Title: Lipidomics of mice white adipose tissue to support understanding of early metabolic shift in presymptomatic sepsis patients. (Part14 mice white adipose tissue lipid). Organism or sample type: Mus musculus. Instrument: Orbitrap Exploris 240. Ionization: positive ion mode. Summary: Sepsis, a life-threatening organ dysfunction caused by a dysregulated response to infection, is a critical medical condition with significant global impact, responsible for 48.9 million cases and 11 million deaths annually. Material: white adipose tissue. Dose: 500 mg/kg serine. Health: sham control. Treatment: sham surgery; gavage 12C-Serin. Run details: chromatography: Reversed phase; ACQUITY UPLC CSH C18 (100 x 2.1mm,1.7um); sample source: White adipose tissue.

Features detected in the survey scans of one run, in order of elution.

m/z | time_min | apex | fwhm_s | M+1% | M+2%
536.165 | 3.28 | 1.1e6 | 3 | - | -
621.102 | 3.28 | 9.3e5 | 3 | - | -
579.196 | 3.28 | 8.5e5 | 4 | - | -
580.193 | 3.28 | 6.3e5 | 4 | - | -
279.159 | 3.28 | 5.1e5 | 3 | - | -
559.131 | 3.29 | 2.5e6 | 5 | 57 | 29
597.224 | 3.29 | 1.4e6 | 12 | - | -
834.274 | 3.29 | 1.1e6 | 3 | 73 | 52
976.534 | 3.29 | 5.5e5 | 3 | 94 | -
527.403 | 3.29 | 5.4e5 | 3 | - | -
855.211 | 3.29 | 5.0e5 | 3 | - | -
431.068 | 3.30 | 3.8e6 | 5 | 36 | 22
505.086 | 3.30 | 2.1e6 | 4 | 46 | -
598.222 | 3.30 | 9.6e5 | 10 | - | -
489.056 | 3.30 | 9.5e5 | 4 | 48 | -
552.161 | 3.30 | 5.5e5 | 3 | - | -
806.244 | 3.30 | 5.2e5 | 6 | - | -
632.194 | 3.31 | 3.9e6 | 6 | 30 | 10
671.243 | 3.31 | 3.0e6 | 5 | 68 | -
684.257 | 3.31 | 2.7e6 | 5 | 66 | 37
596.223 | 3.31 | 2.2e6 | 32 | - | -
642.210 | 3.31 | 1.3e6 | 3 | 66 | 33
241.074 | 3.31 | 1.1e6 | 4 | - | -
729.122 | 3.31 | 5.3e5 | 3 | - | -
688.161 | 3.32 | 4.5e6 | 6 | 67 | 45
649.124 | 3.32 | 2.8e6 | 4 | 67 | 50
633.149 | 3.32 | 2.7e6 | 5 | 59 | 36
764.159 | 3.32 | 2.6e6 | 4 | 65 | 55
672.136 | 3.32 | 7.6e5 | 3 | - | -
792.190 | 3.32 | 5.3e5 | 3 | 59 | 62
371.316 | 3.34 | 6.3e6 | 3 | 24 | 4
840.157 | 3.36 | 4.0e6 | 5 | 71 | 65
393.298 | 3.36 | 2.2e6 | 3 | 23 | -
896.220 | 3.36 | 2.0e6 | 4 | 86 | 77
444.405 | 3.36 | 1.8e6 | 4 | 23 | -
416.373 | 3.36 | 1.2e6 | 4 | 34 | -
259.190 | 3.36 | 1.1e6 | 3 | - | -
430.389 | 3.36 | 7.6e5 | 4 | 22 | -
409.272 | 3.36 | 6.0e5 | 3 | - | -
868.188 | 3.37 | 7.6e5 | 5 | - | -
869.190 | 3.37 | 7.6e5 | 4 | 79 | 37
690.138 | 3.38 | 3.2e6 | 3 | 62 | 47
588.447 | 3.39 | 2.4e6 | 4 | 40 | -
644.510 | 3.39 | 1.9e6 | 3 | 45 | 10
593.403 | 3.39 | 1.2e6 | 3 | 28 | -
838.178 | 3.39 | 7.1e5 | 7 | 63 | -
616.481 | 3.39 | 5.2e5 | 3 | - | -
524.129 | 3.41 | 1.7e6 | 4 | - | -
452.446 | 3.41 | 7.8e5 | 4 | 30 | -
778.211 | 3.42 | 6.2e6 | 5 | 68 | 55
613.144 | 3.42 | 1.7e6 | 3 | - | -
582.172 | 3.42 | 6.1e5 | 7 | 47 | -
834.274 | 3.42 | 5.7e5 | 5 | 70 | -
806.244 | 3.43 | 9.5e5 | 4 | 67 | 67
340.285 | 3.43 | 5.0e5 | 5 | 62 | -
299.078 | 3.44 | 2.1e6 | 4 | 17 | -
506.209 | 3.44 | 1.9e6 | 3 | 38 | -
221.084 | 3.44 | 1.8e6 | 4 | - | -
634.149 | 3.44 | 1.6e6 | 3 | - | -
499.107 | 3.44 | 1.4e6 | 3 | - | -
659.228 | 3.44 | 1.3e6 | 2 | - | -
501.105 | 3.44 | 6.1e5 | 3 | - | -
483.134 | 3.44 | 5.0e5 | 3 | - | -
299.062 | 3.45 | 8.0e6 | 5 | - | -
670.242 | 3.45 | 6.0e6 | 5 | 60 | -
684.257 | 3.45 | 4.5e6 | 4 | 67 | 26
461.151 | 3.45 | 4.2e6 | 4 | 38 | 21
649.124 | 3.45 | 3.9e6 | 3 | 56 | -
298.082 | 3.45 | 3.1e6 | 4 | - | -
281.051 | 3.45 | 2.0e6 | 4 | 22 | -
482.172 | 3.45 | 1.9e6 | 4 | 30 | -
239.095 | 3.45 | 1.7e6 | 4 | - | -
300.061 | 3.45 | 1.7e6 | 5 | - | -
301.058 | 3.45 | 1.2e6 | 4 | - | -
642.207 | 3.45 | 6.9e5 | 4 | - | -
611.168 | 3.46 | 8.3e6 | 3 | 63 | 40
429.089 | 3.46 | 7.2e6 | 3 | 32 | 26
503.107 | 3.46 | 3.7e6 | 4 | 46 | 26
447.099 | 3.46 | 2.8e6 | 4 | 28 | 28
415.037 | 3.46 | 1.6e6 | 4 | 35 | 27
203.086 | 3.46 | 1.1e6 | 5 | - | -
375.096 | 3.46 | 1.0e6 | 4 | - | -
202.078 | 3.47 | 5.1e6 | 5 | 10 | -
579.105 | 3.47 | 2.5e6 | 3 | 51 | 33
656.191 | 3.47 | 1.6e6 | 3 | 50 | -
566.176 | 3.47 | 7.3e5 | 4 | - | -
651.102 | 3.49 | 6.7e6 | 4 | 67 | 52
672.218 | 3.49 | 6.5e6 | 4 | 62 | 43
523.096 | 3.49 | 4.6e6 | 3 | 48 | 33
686.234 | 3.49 | 3.5e6 | 4 | 57 | 48
563.074 | 3.49 | 2.3e6 | 4 | 58 | 39
788.552 | 3.49 | 1.9e6 | 3 | 46 | -
640.231 | 3.49 | 1.9e6 | 4 | 50 | -
635.169 | 3.49 | 1.7e6 | 3 | 30 | -
475.003 | 3.49 | 1.2e6 | 6 | - | -
644.189 | 3.49 | 7.9e5 | 4 | - | -
697.100 | 3.49 | 7.7e5 | 5 | 57 | 57
476.003 | 3.49 | 7.1e5 | 3 | - | -
655.193 | 3.49 | 7.1e5 | 3 | - | -
645.189 | 3.49 | 5.3e5 | 3 | - | -
